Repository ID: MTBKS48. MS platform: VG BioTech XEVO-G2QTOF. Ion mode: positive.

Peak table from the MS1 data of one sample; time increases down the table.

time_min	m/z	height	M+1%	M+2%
3.90	207.063	4.2e2	-	-
3.91	207.137	4.3e2	-	-
3.92	130.968	5.3e2	-	-
3.92	976.237	6.4e2	-	-
3.92	171.994	3.2e2	-	-
3.93	193.127	3.5e2	-	-
3.93	976.257	8.1e2	-	-
3.93	1181.285	3.4e2	-	-
3.93	111.019	3.0e2	-	-
3.93	111.021	3.9e2	-	-
3.93	110.020	3.9e2	-	-
3.93	147.048	3.6e2	-	-
3.94	1181.316	3.0e2	-	-
3.94	154.990	4.3e2	-	-
3.94	169.977	6.1e2	-	-
3.94	977.257	4.8e2	-	-
3.95	182.983	4.6e2	-	-
3.96	978.246	3.2e2	-	-
3.96	147.043	2.9e2	-	-
3.97	182.986	3.8e2	-	-
3.97	164.071	4.2e2	-	-
3.97	149.097	4.0e2	-	-
3.97	130.966	3.6e2	-	-
3.97	978.253	3.0e2	-	-
3.98	182.082	7.7e2	-	-
3.98	492.151	3.3e2	-	-
3.98	436.122	7.0e2	-	-
3.98	147.117	3.3e2	-	-
3.98	1157.345	7.2e2	-	-
3.99	225.150	8.4e2	-	-
3.99	183.138	5.2e2	-	-
3.99	208.139	4.6e2	-	-
3.99	674.102	2.9e2	-	-
3.99	674.119	4.0e2	-	-
3.99	71.049	3.0e2	-	-
3.99	189.124	4.3e2	-	-
3.99	167.108	5.9e2	-	-
3.99	1211.257	3.2e2	-	-
4.00	129.054	7.0e2	-	-
4.00	149.093	3.3e2	-	-
4.00	225.151	6.4e2	-	-
4.00	725.227	5.8e2	33	-
4.00	1211.238	3.2e2	-	-
4.00	85.028	3.9e2	-	-
4.01	582.184	3.0e2	-	-
4.01	528.049	3.0e2	-	-
4.01	436.117	5.4e2	-	-
4.01	528.056	4.7e2	-	-
4.01	225.147	4.7e2	-	-
4.01	147.050	3.0e2	-	-
4.01	582.169	3.9e2	-	-
4.01	725.233	3.5e2	-	-
4.02	147.045	4.9e2	-	-
4.02	128.952	3.2e2	-	-
4.02	169.979	4.6e2	-	-
4.02	632.094	3.3e2	-	-
4.02	165.130	2.9e2	-	-
4.02	358.145	6.1e2	-	-
4.02	312.134	3.1e2	-	-
4.02	358.132	4.2e2	-	-
4.02	154.990	3.2e2	-	-
4.03	341.136	8.1e2	-	-
4.03	147.055	4.3e2	-	-
4.03	189.047	3.6e2	-	-
4.03	161.082	4.5e2	-	-
4.03	288.063	3.5e2	-	-
4.03	129.056	3.2e2	-	-
4.03	137.060	6.0e2	-	-
4.03	144.069	4.4e2	-	-
4.03	146.060	3.5e2	-	-
4.03	358.139	7.7e2	-	-
4.04	323.128	8.2e2	-	-
4.04	400.125	4.1e2	-	-
4.04	1005.253	3.4e2	-	-
4.04	147.045	3.6e2	-	-
4.04	169.975	3.4e2	-	-
4.04	340.131	3.3e2	-	-
4.04	177.048	7.8e2	-	-
4.04	189.053	3.1e2	-	-
4.04	312.128	4.1e2	-	-
4.04	182.083	3.5e2	-	-
4.04	238.078	3.0e2	-	-
4.04	308.088	2.9e2	-	-
4.05	238.070	5.1e2	-	-
4.05	1005.238	3.0e2	-	-
4.05	128.050	2.9e2	-	-
4.05	341.146	3.3e2	-	-
4.05	503.197	6.7e2	-	-
4.05	323.123	6.0e2	-	-
4.05	610.191	4.2e2	-	-
4.05	189.090	3.6e2	-	-
4.05	182.080	3.4e2	-	-
4.06	397.163	6.3e2	-	-
4.06	387.201	3.2e2	-	-
4.06	154.990	3.9e2	-	-
4.06	238.074	3.5e2	-	-
4.06	464.124	5.5e2	-	-
4.06	147.047	3.1e2	-	-
4.06	206.083	7.8e2	-	-
4.06	163.133	5.4e2	-	-
4.06	207.064	4.8e2	-	-
4.07	363.141	4.0e2	-	-
4.07	189.092	5.1e2	-	-
4.07	311.123	4.1e2	-	-
4.07	461.129	3.2e2	-	-
4.08	154.992	4.1e2	-	-
4.08	464.138	3.2e2	-	-
4.08	182.986	4.7e2	-	-
4.08	128.952	4.6e2	-	-
4.08	130.965	3.4e2	-	-
4.08	154.989	3.8e2	-	-
4.09	163.136	4.1e2	-	-
4.09	609.167	3.0e2	-	-
4.09	110.019	3.5e2	-	-
4.09	169.973	3.3e2	-	-
4.09	171.993	3.3e2	-	-
4.10	463.118	5.0e2	-	-
4.10	975.253	7.6e2	-	-
4.10	160.071	3.1e2	-	-
4.10	182.985	4.4e2	-	-
4.10	122.060	6.4e2	-	-
4.11	251.175	5.0e2	-	-
4.11	154.993	3.9e2	-	-
4.11	237.111	3.3e2	-	-
4.12	292.081	6.9e2	-	-
4.12	305.082	3.1e2	-	-
4.12	130.967	5.1e2	-	-
4.12	182.989	4.0e2	-	-
4.12	116.070	3.3e2	-	-
4.12	202.126	4.3e2	-	-
4.13	310.095	3.3e2	-	-
4.13	310.090	3.2e2	-	-
4.13	110.020	3.3e2	-	-
4.13	975.240	4.1e2	-	-
4.13	237.113	4.0e2	-	-
4.13	111.021	3.4e2	-	-
4.13	292.082	6.4e2	-	-
4.13	305.091	4.1e2	-	-
4.13	339.105	3.4e2	-	-
4.14	433.114	7.9e2	-	-
4.14	182.985	3.5e2	-	-
4.14	154.990	4.6e2	-	-
4.14	137.064	3.7e2	-	-
4.15	326.109	3.8e2	-	-
4.15	397.160	5.7e2	-	-
4.15	201.056	5.6e2	-	-
4.16	457.124	4.8e2	-	-
4.16	489.139	3.9e2	-	-
4.16	343.118	4.2e2	-	-
4.16	147.047	4.3e2	-	-
4.16	137.059	4.2e2	-	-
4.16	182.984	3.6e2	-	-
4.16	471.130	3.0e2	-	-
4.16	154.986	2.9e2	-	-
4.16	147.043	4.9e2	-	-
4.16	219.100	4.2e2	-	-
4.16	356.118	5.9e2	-	-
4.16	128.952	4.5e2	-	-
4.16	436.184	3.6e2	-	-
4.17	337.109	3.9e2	-	-
4.17	123.044	3.7e2	-	-
4.19	179.065	4.6e2	-	-
4.19	179.069	5.0e2	-	-
4.19	441.144	3.8e2	-	-
4.19	136.076	3.1e2	-	-
4.19	154.992	3.9e2	-	-
4.19	512.210	3.9e2	-	-
4.19	207.137	3.5e2	-	-
4.19	186.960	3.9e2	-	-
4.20	169.978	6.0e2	-	-
4.20	225.074	3.8e2	-	-
4.20	337.099	3.0e2	-	-
4.20	433.114	4.5e2	-	-
4.20	189.111	2.9e2	-	-
4.20	471.131	3.2e2	-	-
4.21	154.990	4.0e2	-	-
4.21	219.100	3.5e2	-	-
4.21	201.059	7.1e2	-	-
4.21	182.986	4.5e2	-	-
4.21	471.121	3.6e2	-	-
4.21	130.068	4.7e2	-	-
4.21	229.977	3.2e2	-	-
4.21	323.081	3.0e2	-	-
4.22	201.053	4.0e2	-	-
4.22	326.107	3.3e2	-	-
4.22	154.993	3.0e2	-	-
4.22	392.043	6.7e2	-	-
4.22	335.162	3.5e2	-	-
4.22	163.042	4.9e2	-	-
4.22	350.009	4.9e2	-	-
4.22	206.060	3.1e2	-	-
4.22	436.031	4.9e2	-	-
4.22	193.047	3.2e2	-	-
4.22	1415.215	3.0e2	-	-
4.23	395.006	6.0e2	28	17
4.23	363.076	4.3e2	-	-
4.23	363.065	4.5e2	-	-
4.23	1077.176	4.1e2	-	-
4.23	737.098	3.8e2	-	-
4.23	1075.146	7.8e2	63	-
